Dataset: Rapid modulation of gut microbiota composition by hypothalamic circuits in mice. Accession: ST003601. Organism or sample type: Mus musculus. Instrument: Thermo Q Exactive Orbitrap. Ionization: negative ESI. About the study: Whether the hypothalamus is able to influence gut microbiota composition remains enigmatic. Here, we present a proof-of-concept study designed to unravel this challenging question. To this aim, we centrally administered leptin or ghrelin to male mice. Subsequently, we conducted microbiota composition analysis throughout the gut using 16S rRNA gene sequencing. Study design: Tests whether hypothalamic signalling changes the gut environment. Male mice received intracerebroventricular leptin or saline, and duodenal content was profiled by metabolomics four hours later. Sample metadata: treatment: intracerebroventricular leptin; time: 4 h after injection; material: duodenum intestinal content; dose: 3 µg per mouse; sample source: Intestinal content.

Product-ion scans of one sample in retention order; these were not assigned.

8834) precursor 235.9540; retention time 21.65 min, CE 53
Peak m/z | norm. int. %
61.9883 | 100
91.9898 | 8
108.8856 | 7
137.8817 | 7
190.8808 | 7

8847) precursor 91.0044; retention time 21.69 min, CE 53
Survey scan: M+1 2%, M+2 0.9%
Peak m/z | norm. int. %
63.9966 | 100
72.8427 | 93
83.4575 | 84

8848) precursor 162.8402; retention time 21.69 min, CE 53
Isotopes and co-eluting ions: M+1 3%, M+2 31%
Peak m/z | norm. int. %
51.7801 | 3
55.3348 | 4
61.9884 | 18
77.4333 | 4
77.5764 | 4
91.9922 | 5
108.6468 | 4
120.7823 | 4
155.5439 | 5
162.8405 | 100

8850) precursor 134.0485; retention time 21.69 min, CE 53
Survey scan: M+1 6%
Peak m/z | norm. int. %
57.9797 | 15
91.9910 | 20
107.0382 | 50
134.0486 | 100

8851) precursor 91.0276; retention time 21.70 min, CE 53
Peak m/z | norm. int. %
52.4672 | 75
59.0503 | 72
59.9853 | 98
61.6035 | 77
68.5560 | 78
68.7393 | 70
80.1328 | 86
85.7547 | 100

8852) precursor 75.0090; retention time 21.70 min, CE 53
Peak m/z | norm. int. %
67.7828 | 11
75.0090 | 100

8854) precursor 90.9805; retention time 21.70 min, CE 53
Peak m/z | norm. int. %
51.0446 | 69
53.9388 | 84
54.0205 | 78
54.0806 | 81
58.9431 | 100
61.0822 | 88
65.8818 | 90
70.0550 | 83
72.8994 | 84
72.9548 | 78
73.0227 | 96
75.9278 | 95
76.9958 | 91

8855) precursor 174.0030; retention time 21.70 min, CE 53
Peak m/z | norm. int. %
61.9883 | 100
91.9917 | 10
93.8656 | 11
95.9136 | 10
98.9715 | 9
119.0973 | 9
128.0366 | 10
150.8473 | 9

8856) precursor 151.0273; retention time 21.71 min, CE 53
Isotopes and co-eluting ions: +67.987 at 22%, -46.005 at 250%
Peak m/z | norm. int. %
53.5119 | 57
58.6533 | 48
59.9708 | 53
60.8487 | 55
65.4472 | 54
72.7493 | 61
78.6879 | 62
86.0584 | 51
88.6589 | 56
108.0218 | 100

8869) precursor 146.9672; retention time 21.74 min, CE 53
Peak m/z | norm. int. %
61.9884 | 100

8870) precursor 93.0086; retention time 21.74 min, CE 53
Peak m/z | norm. int. %
58.1834 | 86
64.6097 | 91
65.3727 | 97
67.8946 | 89
83.2092 | 85
83.4068 | 90
89.1689 | 98
89.4092 | 98
90.8824 | 100

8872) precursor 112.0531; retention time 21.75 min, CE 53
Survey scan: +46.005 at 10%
Peak m/z | norm. int. %
55.3592 | 6
55.5475 | 5
65.0489 | 6
108.2153 | 6
112.0531 | 100

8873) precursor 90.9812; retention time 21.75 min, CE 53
Peak m/z | norm. int. %
80.0750 | 97
80.7795 | 100

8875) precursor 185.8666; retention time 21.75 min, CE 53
Peak m/z | norm. int. %
51.0038 | 21
57.9758 | 35
61.9885 | 100
99.0648 | 26
139.8745 | 86
157.8840 | 43

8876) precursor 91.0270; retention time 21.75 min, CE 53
Peak m/z | norm. int. %
54.3105 | 75
61.3742 | 86
74.9599 | 100
84.0736 | 83
88.1895 | 84
91.0290 | 80

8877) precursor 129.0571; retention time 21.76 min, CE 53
Peak m/z | norm. int. %
70.9717 | 19
74.9687 | 18
84.9438 | 100
89.0201 | 21

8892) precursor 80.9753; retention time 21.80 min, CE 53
Peak m/z | norm. int. %
70.2757 | 100

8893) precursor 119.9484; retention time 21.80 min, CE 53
Peak m/z | norm. int. %
61.9883 | 100
63.1423 | 5
67.3319 | 5
69.3155 | 5
86.6947 | 7
91.9915 | 10
101.2413 | 6

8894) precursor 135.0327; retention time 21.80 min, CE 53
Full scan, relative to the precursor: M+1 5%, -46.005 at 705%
Peak m/z | norm. int. %
65.0147 | 34
65.0176 | 6
66.0099 | 15
89.0251 | 40
92.0263 | 100
135.0324 | 79

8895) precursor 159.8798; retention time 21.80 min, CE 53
Peak m/z | norm. int. %
61.9884 | 100
62.9050 | 18
141.8697 | 90
159.8802 | 91

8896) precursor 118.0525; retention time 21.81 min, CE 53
Peak m/z | norm. int. %
72.0092 | 67
74.0250 | 100
74.9903 | 41
108.0725 | 38

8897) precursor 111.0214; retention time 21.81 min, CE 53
Peak m/z | norm. int. %
69.9405 | 64
78.3490 | 67
78.9593 | 100
111.0212 | 96

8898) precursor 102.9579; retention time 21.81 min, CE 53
Peak m/z | norm. int. %
59.0140 | 68
61.9443 | 47
65.9205 | 48
91.9928 | 100

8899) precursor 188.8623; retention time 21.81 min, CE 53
Peak m/z | norm. int. %
56.6074 | 17
57.1331 | 15
61.9884 | 100
67.0716 | 23
67.5906 | 20
72.7021 | 22
76.1584 | 18
91.8444 | 21
136.6879 | 22
160.8799 | 40

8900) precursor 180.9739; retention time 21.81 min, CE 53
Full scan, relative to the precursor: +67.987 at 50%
Peak m/z | norm. int. %
63.9936 | 49
89.0739 | 53
91.9917 | 68
92.0263 | 100
92.9213 | 76
152.0612 | 62

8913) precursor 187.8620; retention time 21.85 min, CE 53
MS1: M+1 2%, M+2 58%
Peak m/z | norm. int. %
61.9883 | 100
141.8694 | 65
159.8800 | 44
187.8619 | 6

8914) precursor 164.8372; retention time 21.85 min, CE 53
Peak m/z | norm. int. %
91.9888 | 20
91.9942 | 18
92.1230 | 12
164.8377 | 100

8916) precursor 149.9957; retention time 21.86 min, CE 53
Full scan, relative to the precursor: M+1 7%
Peak m/z | norm. int. %
52.3638 | 72
72.9066 | 69
85.3313 | 66
91.9901 | 100
101.2402 | 69
104.9648 | 68
126.6014 | 64
130.7269 | 75

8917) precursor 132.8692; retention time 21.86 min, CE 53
Peak m/z | norm. int. %
51.5097 | 13
59.2391 | 13
68.7615 | 14
68.9960 | 68
73.5605 | 15
132.8695 | 100

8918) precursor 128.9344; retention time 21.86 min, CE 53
Peak m/z | norm. int. %
59.1200 | 14
59.8563 | 16
84.9437 | 100
91.9898 | 33
97.5258 | 15
124.0804 | 16

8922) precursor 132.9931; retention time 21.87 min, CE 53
Peak m/z | norm. int. %
55.9815 | 20
68.9959 | 100
115.0052 | 23

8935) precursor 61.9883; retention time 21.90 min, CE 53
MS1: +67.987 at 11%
Peak m/z | norm. int. %
61.9884 | 100

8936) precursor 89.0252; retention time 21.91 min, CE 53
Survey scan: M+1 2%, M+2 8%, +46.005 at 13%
Peak m/z | norm. int. %
50.9539 | 2
51.0088 | 2
62.9384 | 2
71.0142 | 3
89.0251 | 100

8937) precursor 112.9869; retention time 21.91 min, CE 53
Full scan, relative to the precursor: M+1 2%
Peak m/z | norm. int. %
68.9958 | 100
112.9871 | 5

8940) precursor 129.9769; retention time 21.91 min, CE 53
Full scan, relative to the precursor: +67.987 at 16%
Peak m/z | norm. int. %
61.9884 | 100

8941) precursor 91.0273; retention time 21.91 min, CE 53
Peak m/z | norm. int. %
52.4377 | 96
57.8699 | 94
61.4715 | 100
63.1513 | 94

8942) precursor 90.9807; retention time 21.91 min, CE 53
Peak m/z | norm. int. %
58.4247 | 76
58.7159 | 72
65.3110 | 76
86.7084 | 100

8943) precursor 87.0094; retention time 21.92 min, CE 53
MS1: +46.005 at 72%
Peak m/z | norm. int. %
52.5810 | 95
52.8738 | 73
56.1350 | 73
57.1855 | 100
57.6097 | 93
57.6127 | 89
66.9289 | 89
79.0682 | 89

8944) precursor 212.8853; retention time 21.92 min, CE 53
Peak m/z | norm. int. %
61.9884 | 84
91.9899 | 34
120.9001 | 100
142.1060 | 21

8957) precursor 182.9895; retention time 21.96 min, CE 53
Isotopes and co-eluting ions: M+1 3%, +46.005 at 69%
Peak m/z | norm. int. %
68.9959 | 100
112.9871 | 24

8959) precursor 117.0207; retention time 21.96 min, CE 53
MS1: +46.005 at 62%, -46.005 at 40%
Peak m/z | norm. int. %
73.0297 | 100
91.9929 | 15
99.9273 | 22
100.0338 | 16
117.0211 | 20

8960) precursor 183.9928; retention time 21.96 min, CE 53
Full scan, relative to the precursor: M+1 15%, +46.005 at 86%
Peak m/z | norm. int. %
50.9149 | 8
57.9756 | 37
68.9959 | 100
69.9993 | 46
113.9908 | 11
133.8647 | 12
153.1515 | 11

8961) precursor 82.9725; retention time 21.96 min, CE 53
Peak m/z | norm. int. %
50.2409 | 70
50.7191 | 75
51.4747 | 94
53.4412 | 75
60.3792 | 86
65.6875 | 83
74.7298 | 100
76.8709 | 97

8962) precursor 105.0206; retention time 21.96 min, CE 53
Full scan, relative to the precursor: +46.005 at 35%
Peak m/z | norm. int. %
52.6857 | 9
57.5354 | 10
59.0138 | 100
60.5374 | 9
66.9772 | 11

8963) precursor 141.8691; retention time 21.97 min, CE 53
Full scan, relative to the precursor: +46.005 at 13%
Peak m/z | norm. int. %
53.8563 | 56
59.0124 | 44
64.7495 | 50
91.9923 | 100
110.8249 | 57
124.4521 | 62

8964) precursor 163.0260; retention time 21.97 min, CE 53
Peak m/z | norm. int. %
61.9883 | 100
75.0372 | 25
91.9913 | 32
102.0168 | 26
136.8216 | 27

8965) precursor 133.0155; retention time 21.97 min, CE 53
Peak m/z | norm. int. %
55.0571 | 17
68.9958 | 100
71.0142 | 33
97.9641 | 19

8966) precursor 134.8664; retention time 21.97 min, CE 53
Peak m/z | norm. int. %
65.0146 | 42
66.0099 | 14
81.9385 | 8
89.0252 | 31
91.9900 | 9
92.0263 | 100
108.9916 | 9
134.8672 | 60

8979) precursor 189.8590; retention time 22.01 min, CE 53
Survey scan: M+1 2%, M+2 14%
Peak m/z | norm. int. %
61.9883 | 100
143.8665 | 70
161.8771 | 39
189.8589 | 5

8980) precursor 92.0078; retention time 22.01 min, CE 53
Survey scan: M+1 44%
Peak m/z | norm. int. %
50.8869 | 97
63.3700 | 92
65.7092 | 87
75.3362 | 100

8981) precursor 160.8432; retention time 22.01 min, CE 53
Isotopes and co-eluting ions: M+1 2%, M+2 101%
Peak m/z | norm. int. %
56.7843 | 3
65.3925 | 2
67.7584 | 3
74.3458 | 2
91.9910 | 3
160.8435 | 100

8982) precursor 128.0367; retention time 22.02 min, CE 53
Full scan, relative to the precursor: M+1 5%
Peak m/z | norm. int. %
56.8927 | 5
91.9913 | 11
95.0163 | 5
128.0368 | 100

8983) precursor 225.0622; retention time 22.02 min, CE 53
Peak m/z | norm. int. %
53.0814 | 37
61.9883 | 100
87.9259 | 56
104.9292 | 61
131.0177 | 38

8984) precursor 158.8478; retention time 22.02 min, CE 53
Peak m/z | norm. int. %
59.2305 | 43
60.6034 | 43
75.4036 | 39
77.5568 | 45
91.9900 | 82
97.8099 | 41
106.3695 | 48
133.5971 | 45
138.0446 | 47
146.3732 | 51
158.8479 | 100

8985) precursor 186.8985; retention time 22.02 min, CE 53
Peak m/z | norm. int. %
61.9883 | 100
91.9895 | 10
91.9944 | 9
100.1221 | 8
122.8956 | 36
123.0653 | 7

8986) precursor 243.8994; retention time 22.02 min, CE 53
Peak m/z | norm. int. %
53.3201 | 11
56.3695 | 12
61.9884 | 100
81.3800 | 13
82.3751 | 13
94.8465 | 14
108.7404 | 13
117.8494 | 14
142.2830 | 14
227.5939 | 15

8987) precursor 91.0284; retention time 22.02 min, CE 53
Peak m/z | norm. int. %
54.3889 | 84
57.8694 | 75
61.0624 | 79
79.9681 | 100

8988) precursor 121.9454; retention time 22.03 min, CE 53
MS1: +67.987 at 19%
Peak m/z | norm. int. %
61.9884 | 100
91.9917 | 19
94.0309 | 33
114.9658 | 15

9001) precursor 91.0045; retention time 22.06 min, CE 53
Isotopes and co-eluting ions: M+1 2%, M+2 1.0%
Peak m/z | norm. int. %
53.8979 | 87
55.0070 | 92
58.3454 | 77
61.3372 | 85
67.5691 | 96
68.2514 | 76
69.4224 | 82
76.0212 | 84
83.8401 | 100

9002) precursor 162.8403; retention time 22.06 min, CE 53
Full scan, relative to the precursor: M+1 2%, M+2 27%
Peak m/z | norm. int. %
61.9883 | 14
91.9896 | 5
96.0500 | 3
100.1151 | 3
123.9337 | 3
162.8406 | 100
